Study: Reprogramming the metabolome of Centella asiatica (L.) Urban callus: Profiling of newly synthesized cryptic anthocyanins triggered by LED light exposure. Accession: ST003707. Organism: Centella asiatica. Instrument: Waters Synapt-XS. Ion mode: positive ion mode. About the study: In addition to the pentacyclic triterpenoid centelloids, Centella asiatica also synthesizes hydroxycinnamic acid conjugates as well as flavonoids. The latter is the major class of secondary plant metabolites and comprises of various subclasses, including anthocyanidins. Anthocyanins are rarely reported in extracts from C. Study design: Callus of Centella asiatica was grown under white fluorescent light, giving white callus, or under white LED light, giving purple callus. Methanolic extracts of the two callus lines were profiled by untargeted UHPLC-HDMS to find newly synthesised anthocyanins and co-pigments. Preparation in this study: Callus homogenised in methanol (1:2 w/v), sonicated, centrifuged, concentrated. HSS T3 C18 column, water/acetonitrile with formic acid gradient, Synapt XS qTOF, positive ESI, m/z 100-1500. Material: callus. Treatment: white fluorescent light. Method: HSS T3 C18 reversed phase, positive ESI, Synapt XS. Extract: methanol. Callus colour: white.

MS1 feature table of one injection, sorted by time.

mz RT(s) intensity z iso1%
354.317 513 2.5e2 - -
820.262 513 2.5e2 1 52
410.206 513 2.5e2 - -
314.241 513 2.2e2 - -
357.165 513 2.2e2 - -
446.206 513 4.5e2 1 32
314.229 513 2.9e2 - -
411.170 514 3.1e2 - -
224.150 514 2.8e2 - -
519.235 514 2.6e2 1 38
193.103 514 2.1e2 - -
409.147 514 2.6e2 - -
404.193 514 3.4e2 - -
231.188 514 3.2e2 - -
481.202 514 3.2e2 - -
231.192 515 3.0e2 - -
187.145 515 2.1e2 - -
438.313 515 2.8e2 1 38
638.214 516 2.6e2 - -
305.150 516 4.7e2 - -
822.290 516 2.6e2 - -
679.248 516 2.6e2 1 37
183.127 516 2.4e2 - -
290.113 516 4.2e2 - -
317.161 516 2.8e2 1 22
387.152 516 2.3e2 - -
249.083 517 4.9e2 - -
330.233 517 3.4e2 - -
393.251 517 2.9e2 - -
317.166 517 2.4e2 1 25
398.226 517 2.4e2 1 30
222.087 517 2.3e2 - -
263.135 517 2.2e2 - -
181.149 517 5.4e2 - -
408.225 517 3.5e2 - -
373.148 517 2.9e2 - -
301.099 517 2.2e2 - -
388.289 517 6.0e2 1 18
393.243 517 2.9e2 - -
408.217 517 2.5e2 1 30
